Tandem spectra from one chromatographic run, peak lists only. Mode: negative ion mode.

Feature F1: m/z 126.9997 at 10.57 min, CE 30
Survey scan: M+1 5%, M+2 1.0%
m/z 74.785:100

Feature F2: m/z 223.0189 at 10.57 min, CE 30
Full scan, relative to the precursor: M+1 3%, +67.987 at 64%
m/z 141.050:3,141.015:100,99.005:4

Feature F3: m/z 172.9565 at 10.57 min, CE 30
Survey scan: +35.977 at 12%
m/z 172.956:20,154.946:100,76.968:2

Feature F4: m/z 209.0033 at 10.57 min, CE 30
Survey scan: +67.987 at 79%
m/z 191.056:3,166.983:4,141.015:25,127.037:3,127.000:100,76.968:4

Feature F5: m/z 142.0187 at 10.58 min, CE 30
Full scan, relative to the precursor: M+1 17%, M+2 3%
m/z 127.817:86,117.161:90,94.920:100,94.171:95,91.558:89

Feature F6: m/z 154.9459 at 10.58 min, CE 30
m/z 154.946:100,94.979:1,73.028:2,72.991:23

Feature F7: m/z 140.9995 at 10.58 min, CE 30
m/z 134.469:89,123.298:100,121.610:91

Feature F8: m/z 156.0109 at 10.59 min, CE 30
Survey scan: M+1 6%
m/z 156.011:100,92.049:48,79.980:4,78.972:3

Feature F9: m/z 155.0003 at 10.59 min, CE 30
m/z 83.033:6,73.028:11,72.992:100

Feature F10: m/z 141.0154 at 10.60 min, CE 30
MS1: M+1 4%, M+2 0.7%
m/z 139.007:87,135.990:84,134.172:89,129.899:95,128.047:80,108.086:86,105.986:96,103.071:90,100.852:75,98.100:85,91.976:100,89.016:83,87.952:94,81.888:78

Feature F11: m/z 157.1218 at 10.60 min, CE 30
m/z 157.122:100,124.154:2,113.925:87,113.095:4,98.937:21,93.052:10,89.023:11,75.007:32

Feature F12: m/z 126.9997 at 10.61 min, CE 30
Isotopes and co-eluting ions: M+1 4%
m/z 90.075:100,78.987:83

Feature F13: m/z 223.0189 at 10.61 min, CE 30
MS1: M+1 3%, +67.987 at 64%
m/z 141.049:4,141.015:100,99.005:5

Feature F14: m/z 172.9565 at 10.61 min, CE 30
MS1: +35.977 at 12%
m/z 172.956:20,154.946:100

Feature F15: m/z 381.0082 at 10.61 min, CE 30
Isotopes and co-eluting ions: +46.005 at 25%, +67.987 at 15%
m/z 234.909:2,217.039:5,217.025:3,217.002:100,188.213:3,174.991:17,112.871:3,93.914:2,91.995:2

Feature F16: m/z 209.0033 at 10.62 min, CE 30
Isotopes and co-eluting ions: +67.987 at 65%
m/z 201.259:3,201.239:3,191.055:8,166.982:3,141.015:25,127.036:2,127.000:100,99.005:3,84.989:4,76.968:3

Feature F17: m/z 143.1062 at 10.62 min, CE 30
m/z 143.106:100,111.528:18,84.511:22

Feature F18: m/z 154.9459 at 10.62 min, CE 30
m/z 154.946:100,94.979:2,73.028:2,72.992:24

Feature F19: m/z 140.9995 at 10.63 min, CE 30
m/z 116.495:100,110.396:88,104.569:89,103.977:91,95.960:92,73.957:83,72.492:93

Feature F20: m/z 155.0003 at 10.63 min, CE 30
m/z 155.000:6,73.028:9,72.992:100

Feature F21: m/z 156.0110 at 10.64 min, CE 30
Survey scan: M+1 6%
m/z 156.011:100,92.049:53,79.980:3,78.972:2

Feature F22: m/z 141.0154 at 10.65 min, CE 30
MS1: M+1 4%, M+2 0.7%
m/z 91.165:91,76.713:100

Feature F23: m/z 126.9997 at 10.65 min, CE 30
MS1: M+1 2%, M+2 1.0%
m/z 127.160:24,126.903:100

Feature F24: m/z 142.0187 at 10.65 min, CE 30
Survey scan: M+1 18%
m/z 90.647:75,89.755:75,76.308:100,71.513:80,70.476:91

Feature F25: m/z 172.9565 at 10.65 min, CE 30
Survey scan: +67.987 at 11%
m/z 172.956:19,154.946:100

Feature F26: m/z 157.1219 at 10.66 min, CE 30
m/z 157.122:100,113.925:100,113.096:4,98.938:27,93.053:12,89.023:5,77.020:2,75.007:35

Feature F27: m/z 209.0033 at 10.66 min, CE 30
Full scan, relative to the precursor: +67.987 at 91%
m/z 201.257:2,191.054:3,166.983:3,141.015:21,127.035:3,127.000:100,84.989:3,76.968:3

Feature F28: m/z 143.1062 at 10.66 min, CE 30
m/z 143.106:100,75.007:15

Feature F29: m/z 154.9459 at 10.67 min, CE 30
m/z 154.946:100,122.015:1,82.960:1,73.028:3,72.992:23

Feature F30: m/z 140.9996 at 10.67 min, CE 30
m/z 139.106:85,120.977:90,118.041:100,91.879:91,85.911:71,79.094:84,76.104:83,74.997:91

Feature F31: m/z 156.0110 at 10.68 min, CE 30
m/z 156.011:100,92.049:43,79.980:3,78.972:3,77.964:1

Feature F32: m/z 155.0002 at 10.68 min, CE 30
m/z 83.013:6,73.028:8,72.992:100

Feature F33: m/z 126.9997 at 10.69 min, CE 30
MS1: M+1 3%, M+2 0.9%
m/z 102.148:92,77.169:100

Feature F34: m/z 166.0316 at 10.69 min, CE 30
m/z 148.019:100,98.904:72,81.470:80

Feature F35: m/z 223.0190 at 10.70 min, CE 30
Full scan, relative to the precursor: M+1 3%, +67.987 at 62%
m/z 141.052:3,141.015:100,99.005:5

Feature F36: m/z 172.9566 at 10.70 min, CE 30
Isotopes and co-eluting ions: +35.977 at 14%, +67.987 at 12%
m/z 172.957:20,154.946:100,76.968:2

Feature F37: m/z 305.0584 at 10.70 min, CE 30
m/z 141.050:5,141.015:100,99.005:3

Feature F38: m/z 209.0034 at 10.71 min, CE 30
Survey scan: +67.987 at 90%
m/z 191.055:3,141.015:18,128.914:2,127.037:2,127.000:100,99.005:3,84.989:3,76.968:5

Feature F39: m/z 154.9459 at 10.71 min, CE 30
m/z 154.946:100,129.105:1,73.028:2,72.992:25

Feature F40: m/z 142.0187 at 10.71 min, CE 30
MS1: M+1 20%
m/z 89.798:100

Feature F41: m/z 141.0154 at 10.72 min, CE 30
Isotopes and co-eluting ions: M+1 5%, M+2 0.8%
m/z 84.886:100,80.783:99,73.035:95

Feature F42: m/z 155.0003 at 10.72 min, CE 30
m/z 73.028:25,72.992:100

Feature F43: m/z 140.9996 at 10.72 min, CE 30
m/z 137.648:57,99.004:100

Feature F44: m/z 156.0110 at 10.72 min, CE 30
m/z 156.011:100,114.091:1,92.049:43,79.979:3,78.972:3

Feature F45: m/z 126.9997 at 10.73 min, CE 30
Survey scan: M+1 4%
m/z 88.424:97,86.690:100,79.649:99,71.403:98

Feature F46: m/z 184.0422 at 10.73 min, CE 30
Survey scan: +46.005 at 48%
m/z 184.042:100,182.026:3,166.086:1,166.032:11,148.021:1,94.979:4,79.045:1,76.969:6

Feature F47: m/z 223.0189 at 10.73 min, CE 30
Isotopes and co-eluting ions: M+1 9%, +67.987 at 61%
m/z 141.049:4,141.015:100,99.005:6

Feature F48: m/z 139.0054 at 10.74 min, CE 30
m/z 139.005:29,137.272:3,96.958:100,72.799:3

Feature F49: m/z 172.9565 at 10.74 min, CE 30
m/z 172.956:20,154.946:100

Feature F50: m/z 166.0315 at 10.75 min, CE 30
m/z 141.060:100,130.529:80,120.980:84

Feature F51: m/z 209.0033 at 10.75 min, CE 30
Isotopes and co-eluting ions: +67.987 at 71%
m/z 201.236:3,191.055:3,166.982:3,151.074:2,141.015:24,140.151:2,127.036:4,127.000:100,84.989:4,76.968:4

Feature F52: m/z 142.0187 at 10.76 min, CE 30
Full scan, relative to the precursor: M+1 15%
m/z 132.689:97,83.060:100,77.869:100

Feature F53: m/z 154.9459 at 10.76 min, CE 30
m/z 154.946:100,94.979:2,87.953:1,73.028:3,72.991:26

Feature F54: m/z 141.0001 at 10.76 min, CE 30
m/z 86.698:92,71.471:100

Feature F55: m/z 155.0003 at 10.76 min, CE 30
m/z 106.876:5,75.956:5,73.028:7,72.992:100

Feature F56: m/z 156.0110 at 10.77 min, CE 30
m/z 156.011:100,92.049:44,79.979:3,78.972:4

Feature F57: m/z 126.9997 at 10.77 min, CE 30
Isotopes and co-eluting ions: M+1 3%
m/z 72.671:100

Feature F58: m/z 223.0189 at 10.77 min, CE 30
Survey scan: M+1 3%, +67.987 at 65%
m/z 141.051:4,141.015:100,99.005:4

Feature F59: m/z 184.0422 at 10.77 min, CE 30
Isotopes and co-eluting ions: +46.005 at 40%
m/z 184.042:100,182.026:1,166.032:12,164.015:1,132.044:1,97.018:1,94.979:3,76.968:5

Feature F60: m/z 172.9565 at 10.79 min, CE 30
m/z 172.957:19,154.946:100

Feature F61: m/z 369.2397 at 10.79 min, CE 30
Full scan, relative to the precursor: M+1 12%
m/z 366.694:71,201.254:100,131.110:52,100.041:64

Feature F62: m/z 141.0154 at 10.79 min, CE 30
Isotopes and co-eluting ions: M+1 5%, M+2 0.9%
m/z 135.135:78,131.066:91,130.089:83,126.104:98,105.090:100,102.036:93,87.118:84,82.014:96,77.954:87,77.037:93,75.881:75,74.998:91,70.088:86

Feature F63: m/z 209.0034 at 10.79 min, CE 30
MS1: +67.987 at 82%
m/z 201.241:3,191.055:3,166.983:3,141.015:19,127.036:3,127.000:100,122.163:2,84.989:4,76.969:2

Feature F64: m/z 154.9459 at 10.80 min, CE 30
m/z 154.946:100,73.028:2,72.992:28

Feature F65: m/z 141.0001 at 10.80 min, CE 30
m/z 105.064:99,102.078:100

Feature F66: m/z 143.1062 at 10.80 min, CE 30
m/z 143.106:100,86.515:18,78.552:17

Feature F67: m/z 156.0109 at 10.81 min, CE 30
m/z 156.011:100,92.049:44,79.980:2,78.972:2

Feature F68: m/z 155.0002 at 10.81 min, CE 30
m/z 108.131:6,83.099:5,73.028:8,72.992:100,70.939:5

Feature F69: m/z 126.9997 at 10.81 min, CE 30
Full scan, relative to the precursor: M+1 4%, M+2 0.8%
m/z 96.106:100

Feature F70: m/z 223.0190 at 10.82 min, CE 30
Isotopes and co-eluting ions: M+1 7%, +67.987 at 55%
m/z 141.052:3,141.015:100,99.005:4

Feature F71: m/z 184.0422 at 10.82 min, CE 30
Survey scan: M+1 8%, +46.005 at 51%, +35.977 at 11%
m/z 184.042:100,182.026:1,166.031:11,148.021:1,94.979:4,76.968:6

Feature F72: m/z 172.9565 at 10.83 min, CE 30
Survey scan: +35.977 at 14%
m/z 172.956:20,154.946:100,76.968:2

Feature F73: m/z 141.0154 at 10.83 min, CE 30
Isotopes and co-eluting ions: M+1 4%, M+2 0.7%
m/z 122.446:86,122.268:87,101.707:96,94.520:85,83.872:99,82.873:100,72.413:86

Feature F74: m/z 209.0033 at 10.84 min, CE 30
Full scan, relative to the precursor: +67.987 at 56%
m/z 201.242:2,191.056:3,166.982:3,141.015:23,127.000:100,99.004:2,84.989:2

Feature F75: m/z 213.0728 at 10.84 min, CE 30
m/z 157.014:15,156.011:11,149.115:100,148.112:8,147.100:50,142.003:16,140.999:12,137.045:6,136.042:11,93.052:19,92.049:17

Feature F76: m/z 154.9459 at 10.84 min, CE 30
m/z 154.946:100,121.004:1,119.989:1,94.979:1,79.955:1,73.028:2,72.992:27

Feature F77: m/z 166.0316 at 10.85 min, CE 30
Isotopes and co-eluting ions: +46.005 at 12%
m/z 166.030:100,164.015:90,148.021:86,136.105:55,76.969:57

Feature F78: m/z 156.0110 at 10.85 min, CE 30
m/z 156.011:100,92.049:44,79.980:2,78.972:3

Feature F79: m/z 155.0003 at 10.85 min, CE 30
m/z 111.054:5,94.979:7,73.028:7,72.992:100

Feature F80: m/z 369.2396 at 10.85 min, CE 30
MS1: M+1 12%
m/z 322.689:29,321.944:30,311.163:34,292.945:29,279.900:28,199.052:100,144.031:30,108.944:28,105.077:28,78.065:32

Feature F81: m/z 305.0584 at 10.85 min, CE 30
m/z 141.051:4,141.015:100,99.005:3

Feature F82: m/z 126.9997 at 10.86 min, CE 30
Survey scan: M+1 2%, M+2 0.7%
m/z 116.238:92,71.062:100

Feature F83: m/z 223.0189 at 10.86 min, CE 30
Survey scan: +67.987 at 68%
m/z 141.050:4,141.015:100,99.005:4

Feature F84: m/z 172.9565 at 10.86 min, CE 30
m/z 172.957:20,154.946:100

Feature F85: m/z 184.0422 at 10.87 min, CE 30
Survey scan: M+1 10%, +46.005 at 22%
m/z 184.042:100,182.027:3,166.032:12,94.979:4,76.968:6

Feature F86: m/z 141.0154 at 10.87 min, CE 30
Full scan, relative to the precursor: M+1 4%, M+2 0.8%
m/z 134.112:73,94.042:100,83.027:77,78.930:86,73.039:91,71.893:83

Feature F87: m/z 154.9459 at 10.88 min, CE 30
m/z 154.946:100,116.542:1,73.028:5,72.991:27

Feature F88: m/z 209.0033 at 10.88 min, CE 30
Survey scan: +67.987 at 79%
m/z 200.049:4,200.032:2,191.055:3,166.982:7,141.015:24,127.036:4,127.000:100,84.989:3,76.968:4

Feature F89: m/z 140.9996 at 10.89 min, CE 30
m/z 90.133:97,87.708:100

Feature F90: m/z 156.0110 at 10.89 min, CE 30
m/z 156.011:100,92.049:43,79.979:4,78.972:2,73.102:1

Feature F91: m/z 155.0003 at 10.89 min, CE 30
m/z 114.651:5,107.169:6,94.712:5,73.028:12,72.992:100

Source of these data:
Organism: Homo sapiens
Mass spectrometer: Thermo Q Exactive Plus Orbitrap
Sample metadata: method: CSH, negative mode; time: time point 7; material: jejunum lumen supernatant; factor: Time point 7
Dataset: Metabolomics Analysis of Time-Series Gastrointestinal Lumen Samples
